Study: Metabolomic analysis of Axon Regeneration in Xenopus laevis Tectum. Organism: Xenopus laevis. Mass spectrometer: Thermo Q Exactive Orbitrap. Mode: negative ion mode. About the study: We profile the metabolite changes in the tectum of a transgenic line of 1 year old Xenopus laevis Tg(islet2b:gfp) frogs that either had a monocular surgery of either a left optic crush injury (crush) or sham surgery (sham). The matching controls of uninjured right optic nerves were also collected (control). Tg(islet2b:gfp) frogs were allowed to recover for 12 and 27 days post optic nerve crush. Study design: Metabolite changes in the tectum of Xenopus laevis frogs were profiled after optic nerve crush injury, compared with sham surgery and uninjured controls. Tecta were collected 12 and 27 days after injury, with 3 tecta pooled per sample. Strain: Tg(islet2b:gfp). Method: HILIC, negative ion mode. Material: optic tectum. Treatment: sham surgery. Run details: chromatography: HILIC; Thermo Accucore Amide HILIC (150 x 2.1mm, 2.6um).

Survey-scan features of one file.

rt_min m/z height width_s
1.36 146.9651 2.1e4 8
1.36 243.8994 1.9e4 7
1.36 137.0082 1.9e4 4
1.36 180.9725 1.7e4 5
1.36 226.8238 1.6e4 10
1.36 195.8067 1.0e4 12
1.36 212.8843 1.0e4 9
1.36 119.9459 9.9e3 9
1.36 135.9700 9.3e3 6
1.36 186.8971 7.9e3 8
1.36 207.9183 7.7e3 7
1.36 159.8686 7.6e3 6
1.36 105.9593 4.4e3 20
1.37 249.0994 4.3e3 9
1.37 437.6876 3.5e3 4
1.44 162.8382 5.3e4 4
1.48 221.8000 2.1e4 4
1.50 257.8194 6.5e4 4
1.50 255.8223 6.5e4 4
1.50 198.8080 5.2e4 6
1.50 136.8610 5.2e4 5
1.50 196.8109 4.6e4 5
1.50 157.8716 3.2e4 5
1.50 138.8592 2.8e4 4
1.50 114.0163 2.8e4 4
1.50 209.8335 2.7e4 5
1.50 220.8140 2.4e4 5
1.50 218.8169 2.3e4 5
1.50 259.8165 2.3e4 4
1.50 158.8459 2.2e4 5
1.50 226.8238 2.1e4 5
1.50 180.9724 2.1e4 3
1.50 164.0041 2.0e4 18
1.50 137.0082 2.0e4 4
1.50 197.8027 2.0e4 5
1.50 191.0000 1.8e4 4
1.50 157.8704 1.8e4 6
1.50 186.1032 1.8e4 4
1.50 148.0065 1.8e4 4
1.50 212.8844 1.7e4 4
1.50 180.8990 1.7e4 3
1.50 129.9748 1.6e4 4
1.50 128.9586 1.6e4 4
1.50 68.9944 1.6e4 16
1.50 195.8057 1.5e4 5
1.50 146.9651 1.5e4 4
1.50 248.9606 1.5e4 4
1.50 186.0015 1.3e4 5
1.50 231.9316 1.3e4 5
1.50 146.9378 1.2e4 3
1.50 197.8894 1.2e4 4
1.50 159.8686 1.1e4 5
1.50 235.9261 1.1e4 5
1.50 172.8672 1.1e4 5
1.50 207.9183 1.1e4 3
1.50 135.9700 1.0e4 4
1.50 138.0046 9.2e3 7
1.50 105.9593 9.0e3 4
1.50 173.0844 8.8e3 5
1.50 143.8643 8.4e3 6
1.50 119.9459 8.3e3 4
1.50 161.8750 8.1e3 3
1.50 245.8949 8.0e3 7
1.50 277.1309 8.0e3 5
1.50 307.9610 7.3e3 3
1.50 275.8244 6.7e3 12
1.50 189.9310 6.7e3 5
1.50 249.0994 6.6e3 4
1.50 182.8962 6.5e3 6
1.50 263.1153 6.3e3 4
1.50 181.8368 6.2e3 6
1.50 179.8397 6.0e3 5
1.50 305.9635 6.0e3 4
1.50 178.8148 5.8e3 4
1.50 177.8442 5.5e3 5
1.50 273.8275 5.4e3 14
1.50 256.0496 5.2e3 6
1.50 220.8343 5.1e3 5
1.50 174.0940 5.0e3 6
1.50 163.8462 4.5e3 4
1.50 199.8865 4.4e3 7
1.50 161.8491 4.4e3 4
1.50 183.0060 4.3e3 10
1.50 325.1847 4.2e3 5
1.50 211.8306 4.0e3 13
1.50 111.0189 4.0e3 5
1.50 264.9347 3.7e3 6
1.50 261.8133 3.3e3 7
1.51 241.8990 5.9e4 4
1.51 191.8547 5.8e4 5
1.51 190.9280 5.7e4 3
1.51 185.8652 3.6e4 5
1.51 170.8702 2.6e4 5
1.51 243.8994 2.3e4 5
1.51 141.8672 1.8e4 4
1.51 159.8779 1.8e4 5
1.51 186.8971 1.5e4 3
1.51 190.8581 1.1e4 4
1.51 316.9481 8.1e3 5
1.51 249.8490 7.8e3 6
1.51 172.0833 6.7e3 6
1.51 168.8863 5.8e3 4
1.51 192.9285 5.8e3 6
1.51 215.8683 5.3e3 6
1.51 125.8982 5.2e3 4
1.51 384.9359 4.5e3 4
1.51 311.1691 4.1e3 5
1.51 176.8167 4.0e3 8
1.51 126.8800 3.9e3 5
1.51 121.9430 3.8e3 6
1.51 238.8582 3.5e3 4
1.51 332.9224 3.3e3 5
1.51 258.0468 3.3e3 6
1.51 122.8930 3.1e3 6
1.60 82.9707 4.8e4 4
1.60 257.8194 4.5e4 4
1.60 190.9280 3.1e4 4
1.60 196.8109 3.0e4 8
1.60 191.8546 2.3e4 3
1.60 200.8050 2.1e4 8
1.60 82.9529 2.1e4 4
1.60 180.9725 2.0e4 3
1.60 128.9586 1.9e4 3
1.60 259.8164 1.6e4 4
1.60 180.8990 1.6e4 4
1.60 186.0014 1.0e4 5
1.60 159.8686 9.1e3 7
1.60 231.9316 8.6e3 4
1.60 142.8957 8.1e3 5
1.60 196.9465 7.6e3 5
1.60 138.0046 6.9e3 4
1.60 202.8021 6.9e3 8
1.60 173.0843 6.2e3 4
1.60 84.9499 5.9e3 4
1.60 264.9347 5.6e3 4
1.62 107.9926 2.0e4 4
1.63 162.9816 2.7e4 16
1.70 195.8052 7.7e3 6
1.72 194.9882 1.2e4 17
1.72 148.9517 5.0e3 10
1.74 214.8797 6.2e4 4
1.74 139.0010 5.7e4 14
1.74 196.8110 5.3e4 22
1.74 259.8165 3.7e4 4
1.74 209.8335 3.7e4 4
1.74 200.8051 3.6e4 22
1.74 186.1032 3.3e4 5
1.74 191.8547 3.0e4 4
1.74 158.8459 2.9e4 4
1.74 82.9707 2.6e4 10
1.74 200.1189 2.6e4 6
1.74 170.8702 2.6e4 4
1.74 68.9944 2.3e4 6
1.74 180.8991 2.2e4 4
1.74 216.8768 2.2e4 4
1.74 191.0000 2.1e4 6
1.74 231.9316 1.9e4 4
1.74 173.0844 1.8e4 5
1.74 159.8686 1.7e4 5
1.74 256.0497 1.6e4 4
1.74 172.8672 1.5e4 4
1.74 138.0046 1.5e4 7
1.74 186.0014 1.5e4 4
1.74 185.8652 1.5e4 4
1.74 135.9700 1.3e4 5
1.74 129.9748 1.3e4 4
1.74 189.9312 1.3e4 4
1.74 159.8780 1.2e4 4
1.74 307.9611 1.2e4 4
1.74 144.9909 1.2e4 13
1.74 166.8325 1.2e4 4
1.74 119.9460 1.1e4 5
1.74 146.9651 1.1e4 4
1.74 277.1309 1.1e4 4
1.74 195.8153 1.1e4 14
1.74 146.9378 9.9e3 9
1.74 177.8442 9.3e3 4
1.74 181.8369 8.9e3 4
1.74 178.8798 8.9e3 31
1.74 141.8672 8.8e3 8
1.74 182.8961 8.2e3 5
1.74 203.8440 8.1e3 4
1.74 263.1153 8.0e3 10
1.74 172.0829 7.8e3 10
1.74 159.8444 7.7e3 7
1.74 256.8222 7.5e3 5
1.74 163.8462 6.7e3 4
1.74 179.8414 6.2e3 13
1.74 143.8642 5.5e3 9
1.74 261.8134 5.4e3 6
1.74 372.1304 5.1e3 7
1.74 504.7115 5.0e3 19
1.74 127.8963 4.9e3 5
1.74 172.0814 4.8e3 6
1.74 362.1017 4.8e3 4
1.74 180.8777 4.7e3 8
1.74 265.8513 4.6e3 10
1.74 222.0801 4.5e3 6
1.74 195.8170 3.7e3 18
1.74 112.9814 3.4e3 16
1.74 232.7638 3.2e3 9
1.74 117.0182 3.1e3 5
1.77 224.9826 7.8e3 10
1.77 91.0011 4.1e3 7
1.79 162.9816 6.4e4 12
1.81 68.9944 2.5e4 4
1.81 128.9586 2.5e4 6
1.81 129.9748 1.9e4 4
1.81 172.0833 1.0e4 8
1.81 246.8050 8.2e3 15
1.81 172.0910 7.8e3 13
1.81 309.9586 5.7e3 14
1.81 236.0807 5.4e3 14
1.81 180.8780 4.5e3 9
1.81 197.9629 4.3e3 18
1.81 288.0877 3.5e3 12
1.81 144.9226 3.5e3 32
1.81 408.1796 3.4e3 15
1.81 197.7980 3.3e3 16
1.84 305.9636 1.4e4 14
1.84 102.9557 9.1e3 6
1.84 118.0135 6.5e3 8
1.84 249.0995 5.7e3 9
1.84 135.0038 5.4e3 14
1.84 144.8940 5.1e3 18
1.84 104.9527 4.3e3 6
1.84 329.1316 3.6e3 31
1.84 264.1357 3.3e3 12
1.86 139.0010 6.0e4 6
1.86 225.7956 4.7e4 20
1.86 142.8958 1.2e4 19
1.86 437.6877 9.6e3 21
1.86 244.8069 9.4e3 13
1.86 506.7081 5.9e3 14
1.86 180.9887 4.3e3 30
1.86 179.8618 3.8e3 5
1.88 123.9011 2.7e4 18
1.88 105.9593 1.5e4 16
1.88 125.8992 9.7e3 14
1.88 169.8329 7.0e3 20
1.88 177.8649 6.2e3 19
1.88 199.8094 5.8e3 34
1.88 127.8963 4.1e3 9
1.88 312.9732 3.7e3 31
1.88 146.9075 3.5e3 15
1.88 144.8927 3.4e3 19
1.90 441.6816 2.6e4 18
1.90 439.6846 2.4e4 18
1.90 138.0047 1.8e4 10
1.90 443.6787 1.4e4 20
1.90 227.7936 1.1e4 17
1.90 185.8652 9.3e3 9
1.90 445.6758 7.3e3 17
1.90 156.0558 5.1e3 5
1.90 411.6535 4.0e3 6
1.90 133.9908 3.7e3 12
1.91 298.9433 8.0e3 23
1.93 82.9707 5.1e4 18
1.93 167.8360 7.5e3 23
1.93 134.0461 3.6e3 5
1.93 508.7050 3.3e3 12
1.95 258.9849 1.1e4 32
1.97 139.0010 6.1e4 9
1.97 190.9280 3.9e4 4
1.97 157.8716 3.9e4 5
1.97 180.9725 3.3e4 4
1.97 137.0082 3.2e4 4
1.97 259.8166 2.9e4 4
1.97 68.9945 2.7e4 10
1.97 128.9586 2.5e4 6
1.97 158.8460 2.5e4 4
1.97 248.9606 2.3e4 4
1.97 180.8991 2.2e4 4
1.97 170.8702 2.0e4 4
1.97 180.8117 1.9e4 4
1.97 180.8129 1.7e4 7
1.97 197.8032 1.5e4 15
1.97 344.9793 1.5e4 45
1.97 231.9317 1.5e4 4
1.97 161.8417 1.4e4 5
1.97 159.8687 1.4e4 4
1.97 166.8325 1.3e4 4
1.97 214.8798 1.3e4 5
1.97 197.8129 1.3e4 8
1.97 172.8673 1.3e4 4
1.97 224.9826 1.2e4 14
1.97 114.0164 1.2e4 4
1.97 189.9311 1.0e4 5
1.97 146.9378 9.9e3 6
1.97 146.9651 9.7e3 5
1.97 185.8652 9.5e3 5
1.97 182.8101 9.3e3 4
1.97 181.8369 9.2e3 4
1.97 316.9482 9.0e3 4
1.97 418.0813 8.3e3 24
1.97 119.9459 8.2e3 5
1.97 208.9875 8.1e3 30
1.97 325.1847 7.9e3 7
1.97 277.1309 7.9e3 4
1.97 125.8981 7.6e3 14
1.97 177.8442 7.4e3 5
1.97 179.8397 7.2e3 6
1.97 196.9466 7.1e3 15
1.97 197.8142 6.9e3 8
1.97 199.7996 6.6e3 8
1.97 204.7912 6.6e3 7
1.97 161.8492 6.4e3 5
1.97 245.9475 6.2e3 5
1.97 201.8213 5.8e3 5
1.97 192.9284 5.8e3 8
1.97 166.0038 5.8e3 10
1.97 256.8222 5.7e3 8
1.97 265.1482 5.5e3 5
1.97 258.8192 5.4e3 9
1.97 368.0844 5.0e3 6
1.97 208.7863 5.0e3 6
1.97 179.9022 4.5e3 4
1.97 116.9275 4.4e3 9
1.97 332.9224 3.8e3 6
1.97 182.9880 3.8e3 5
1.97 199.8231 3.7e3 6
1.97 485.6315 3.7e3 6
1.97 483.6346 3.6e3 5
1.97 269.7463 3.2e3 14
1.97 267.9532 3.1e3 6
1.98 134.0462 1.5e4 4
1.98 84.9894 9.8e3 17
1.98 148.9517 7.2e3 13
1.98 262.9762 7.0e3 28
2.02 244.9855 4.3e4 51
2.02 168.9887 2.3e4 31
2.02 194.9882 1.9e4 12
2.02 259.0013 5.4e3 29
2.02 78.9176 4.9e3 6
2.02 789.5281 3.5e3 6
2.05 134.0462 1.5e4 3
2.07 352.0730 3.1e4 13
2.11 190.9280 6.3e4 6
2.11 164.0041 4.2e4 10
2.11 137.0081 3.9e4 4
2.11 386.0750 3.8e4 9
2.11 82.9529 3.1e4 9
2.11 191.0000 3.1e4 23
2.11 135.9701 3.0e4 6
2.11 158.8459 2.8e4 8
2.11 138.0047 2.1e4 17
2.11 157.8716 2.1e4 5
2.11 105.9593 2.0e4 17
2.11 204.7911 1.7e4 9
2.11 222.7647 1.4e4 5
2.11 314.1126 1.4e4 18
2.11 208.7862 1.3e4 4
2.11 157.8703 1.3e4 5
2.11 214.8796 1.2e4 7
2.11 189.9310 1.2e4 4
2.11 118.0036 1.0e4 31
2.11 191.8546 1.0e4 14
2.11 224.7627 1.0e4 9
2.11 156.0558 9.9e3 5
2.11 161.8491 9.9e3 10
2.11 594.3226 9.7e3 22
2.11 185.8651 9.3e3 5
2.11 215.8683 8.8e3 5
2.11 179.8396 8.4e3 12
2.11 237.7650 8.0e3 9
2.11 181.8368 7.7e3 9
2.11 199.7997 7.4e3 6
2.11 135.0038 7.2e3 6
2.11 285.7079 6.8e3 13
2.11 265.8512 6.6e3 6
2.11 162.8355 6.2e3 5
2.11 157.8623 6.1e3 17
2.11 224.8033 5.6e3 9
2.11 217.8654 5.5e3 9
2.11 287.7056 5.4e3 10
2.11 288.0881 5.1e3 12
2.11 220.7666 5.0e3 6
2.11 258.9161 4.9e3 12
2.11 135.0190 4.7e3 9
2.11 197.8893 4.4e3 12
2.11 433.2362 4.1e3 10
2.11 127.8963 3.9e3 7
2.11 195.8177 3.3e3 13
2.12 336.0782 2.3e4 31
2.12 144.9909 1.9e4 30
2.12 194.9882 1.6e4 12
2.12 252.1088 3.6e3 15
2.14 245.7525 3.5e4 10
2.14 254.0123 3.1e4 9
2.14 180.8117 2.7e4 9
2.14 206.7890 1.8e4 9
2.14 195.8159 9.7e3 7
2.14 305.9635 9.1e3 12
2.14 249.0994 8.9e3 8
2.14 114.9887 8.4e3 36
2.14 256.8220 6.9e3 8
2.14 121.0033 6.1e3 10
2.14 261.8133 5.2e3 13
2.14 119.9459 5.2e3 9
2.14 207.9183 4.7e3 9
